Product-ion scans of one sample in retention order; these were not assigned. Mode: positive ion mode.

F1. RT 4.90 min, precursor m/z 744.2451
59.063 <16>
60.075 <1>
60.080 <1>
123.093 <1>
414.276 <1>
533.863 <1>
621.927 <1>
633.077 <1>
681.863 <3>
709.183 <9>
744.243 <100>

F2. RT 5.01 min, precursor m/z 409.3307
57.074 <3>
71.088 <4>
72.091 <2>
113.132 <3>
114.140 <2>
121.029 <1>
149.024 <100>
150.027 <47>
165.095 <1>
167.034 <13>
168.038 <8>
177.092 <1>
179.107 <1>
247.188 <1>
261.150 <2>
262.148 <4>
265.175 <2>
279.159 <6>
280.163 <9>
358.747 <1>
391.287 <2>
392.288 <63>
409.334 <8>

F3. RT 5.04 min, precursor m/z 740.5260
184.071 <7>
282.280 <34>
350.343 <22>
359.260 <5>
557.469 <5>
581.521 <2>
616.415 <8>
617.390 <2>
621.477 <4>
622.631 <2>
638.445 <6>
639.325 <3>
680.534 <8>
680.557 <14>
681.465 <16>
697.528 <11>
698.522 <15>
699.507 <7>
705.561 <3>
719.541 <5>
720.501 <2>
721.519 <2>
722.499 <10>
722.513 <7>
723.402 <6>
723.454 <8>
731.508 <2>
740.536 <100>

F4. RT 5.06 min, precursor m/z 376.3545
57.073 <3>
95.088 <2>
201.153 <7>
256.965 <36>
274.972 <12>
315.995 <8>
341.226 <11>
341.270 <13>
341.304 <33>
359.318 <18>
376.357 <100>

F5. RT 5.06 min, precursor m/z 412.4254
59.063 <100>
59.089 <2>
88.113 <5>
149.025 <9>
354.380 <9>
395.388 <16>
412.425 <73>

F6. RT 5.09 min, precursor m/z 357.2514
57.071 <1>
59.065 <4>
59.077 <1>
79.056 <4>
86.101 <2>
95.086 <2>
98.107 <3>
118.918 <2>
118.928 <1>
124.999 <3>
136.928 <2>
162.948 <13>
180.961 <3>
184.074 <1>
222.019 <6>
236.240 <16>
239.148 <2>
264.272 <11>
285.278 <2>
297.049 <4>
338.975 <4>
338.995 <2>
340.372 <5>
348.243 <42>
357.252 <100>

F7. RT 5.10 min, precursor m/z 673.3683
147.065 <4>
184.068 <5>
240.241 <11>
335.218 <20>
638.076 <19>
656.427 <94>
673.363 <100>

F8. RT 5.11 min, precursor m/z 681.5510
59.065 <1>
59.071 <1>
184.073 <1>
186.077 <1>
468.481 <2>
474.466 <2>
492.474 <2>
498.485 <12>
509.182 <1>
621.291 <2>
621.315 <1>
622.481 <27>
622.568 <1>
639.310 <1>
664.470 <1>
678.565 <1>
679.348 <2>
681.550 <100>

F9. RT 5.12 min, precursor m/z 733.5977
184.073 <26>
282.278 <3>
675.542 <100>
715.562 <2>
716.519 <2>
733.595 <17>

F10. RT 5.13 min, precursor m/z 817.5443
163.112 <7>
179.107 <11>
203.139 <2>
219.175 <29>
235.173 <1>
308.126 <2>
346.172 <2>
364.186 <7>
414.169 <1>
444.219 <1>
470.227 <17>
503.293 <2>
526.292 <15>
576.265 <6>
582.351 <7>
632.334 <16>
638.455 <1>
670.389 <1>
688.393 <53>
697.522 <2>
713.500 <3>
726.441 <2>
731.498 <1>
744.457 <26>
757.527 <3>
800.521 <21>
814.930 <1>
817.547 <100>

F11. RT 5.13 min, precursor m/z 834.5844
184.071 <2>
236.237 <10>
254.250 <2>
256.268 <1>
264.267 <9>
282.281 <1>
462.463 <2>
474.466 <10>
476.483 <1>
492.475 <70>
510.488 <9>
654.531 <3>
672.533 <2>
771.513 <1>
773.508 <1>
774.508 <14>
775.503 <1>
775.539 <1>
816.583 <79>
834.589 <100>

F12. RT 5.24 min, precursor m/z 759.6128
184.073 <27>
683.546 <1>
701.558 <100>
759.611 <14>

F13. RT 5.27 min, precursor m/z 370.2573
67.056 <1>
79.054 <2>
86.095 <3>
118.919 <2>
136.933 <4>
162.947 <22>
180.960 <8>
222.023 <4>
233.242 <3>
240.021 <2>
240.034 <1>
252.150 <5>
262.257 <15>
352.245 <4>
361.251 <28>
370.260 <100>

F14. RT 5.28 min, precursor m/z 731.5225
184.069 <13>
240.133 <8>
540.475 <4>
680.438 <4>
701.984 <50>
723.544 <31>
731.529 <100>

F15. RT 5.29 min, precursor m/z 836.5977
165.091 <6>
184.073 <16>
351.178 <1>
382.211 <1>
429.374 <11>
575.496 <1>
576.489 <2>
576.511 <7>
653.551 <1>
723.540 <1>
723.571 <1>
749.559 <1>
775.492 <3>
776.483 <13>
776.533 <3>
777.531 <1>
778.537 <100>
778.595 <3>
818.557 <3>
818.600 <9>
836.591 <27>

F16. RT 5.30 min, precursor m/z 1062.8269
104.109 <5>
184.073 <11>
701.562 <67>
723.541 <100>
724.543 <16>
728.360 <3>
1062.823 <33>

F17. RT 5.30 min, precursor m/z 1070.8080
59.061 <1>
104.109 <1>
664.470 <1>
679.360 <20>
679.428 <1>
679.474 <4>
680.367 <29>
680.412 <2>
704.524 <1>
712.543 <2>
720.509 <2>
720.543 <5>
723.529 <3>
723.557 <4>
724.544 <8>
726.508 <3>
726.552 <2>
812.068 <2>
943.718 <2>
1008.654 <2>
1010.556 <1>
1010.758 <2>
1039.617 <2>
1070.812 <100>

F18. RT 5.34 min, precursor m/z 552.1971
73.048 <2>
147.067 <2>
149.044 <1>
191.001 <1>
207.032 <32>
209.012 <4>
221.083 <2>
223.064 <100>
225.043 <17>
265.020 <3>
266.999 <8>
281.052 <57>
285.010 <2>
297.083 <6>
299.063 <9>
313.114 <17>
315.094 <2>
324.986 <2>
341.019 <30>
355.070 <38>
359.031 <5>
371.102 <26>
429.088 <43>
445.120 <60>
517.162 <2>
535.171 <16>
552.197 <31>

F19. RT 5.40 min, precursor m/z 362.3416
57.033 <2>
57.073 <11>
67.054 <1>
81.072 <2>
89.061 <1>
109.101 <2>
127.110 <15>
145.122 <3>
201.147 <60>
242.944 <2>
260.956 <3>
327.115 <2>
327.252 <100>
327.290 <1>
345.261 <6>
362.342 <38>

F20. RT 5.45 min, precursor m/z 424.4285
59.063 <22>
86.099 <2>
88.114 <2>
93.070 <1>
133.087 <7>
162.947 <14>
180.957 <4>
222.021 <3>
239.147 <15>
250.255 <11>
259.156 <2>
355.252 <26>
364.258 <100>
364.760 <14>
373.265 <6>
394.280 <4>
407.277 <5>
407.338 <16>
407.394 <2>
418.200 <13>

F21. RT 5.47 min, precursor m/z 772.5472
184.072 <14>
413.285 <1>
424.201 <1>
529.476 <3>
652.467 <1>
653.469 <4>
653.506 <2>
711.554 <1>
712.543 <25>
713.460 <1>
737.498 <1>
737.526 <1>
741.524 <1>
772.547 <100>

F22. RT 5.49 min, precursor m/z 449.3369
59.063 <100>
165.091 <3>
166.096 <1>
431.381 <11>
431.426 <2>
449.343 <97>

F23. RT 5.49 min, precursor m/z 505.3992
59.064 <79>
400.983 <7>
408.342 <4>
415.241 <4>
447.376 <2>
470.363 <11>
505.401 <100>

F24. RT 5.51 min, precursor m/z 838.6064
165.094 <1>
184.073 <17>
431.343 <1>
570.438 <2>
649.516 <3>
694.431 <2>
730.532 <1>
753.522 <5>
753.537 <2>
753.567 <1>
780.557 <100>
820.621 <8>

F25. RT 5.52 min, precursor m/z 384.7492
86.097 <5>
125.000 <4>
163.012 <4>
166.068 <3>
167.037 <1>
181.022 <3>
267.165 <12>
285.170 <2>
293.174 <2>
319.196 <100>
319.870 <3>
337.208 <14>
337.228 <2>
364.257 <2>
367.341 <3>
384.751 <41>

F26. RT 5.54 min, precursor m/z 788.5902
184.074 <16>
599.506 <2>
730.538 <100>
788.587 <25>

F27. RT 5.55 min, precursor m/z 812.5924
184.074 <16>
391.281 <1>
502.330 <2>
693.424 <1>
752.524 <6>
754.537 <100>
794.606 <9>
812.592 <37>

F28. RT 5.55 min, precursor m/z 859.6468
184.074 <2>
301.139 <1>
411.948 <1>
413.267 <100>
469.348 <24>
623.500 <2>
625.512 <1>
800.518 <1>
842.475 <1>
859.636 <49>

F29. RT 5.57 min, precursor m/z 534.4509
88.075 <1>
88.114 <100>
397.041 <21>
439.123 <10>
439.145 <7>
457.142 <6>
492.306 <3>
499.210 <3>
517.405 <10>
534.447 <88>

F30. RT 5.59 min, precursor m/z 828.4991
184.073 <27>
185.077 <3>
502.320 <2>
547.467 <2>
551.505 <2>
600.298 <3>
620.459 <1>
644.465 <1>
644.490 <3>
645.481 <13>
709.395 <2>
768.467 <4>
768.492 <4>
769.468 <13>
770.312 <1>
770.507 <12>
802.541 <1>
809.572 <2>
810.591 <100>
825.933 <2>

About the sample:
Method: positive mode
Run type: pooled QC
Dataset: Metabolomics Workbench ST000699 - GNPS - Human vitreous amino acid & lipid analysis
Keywords: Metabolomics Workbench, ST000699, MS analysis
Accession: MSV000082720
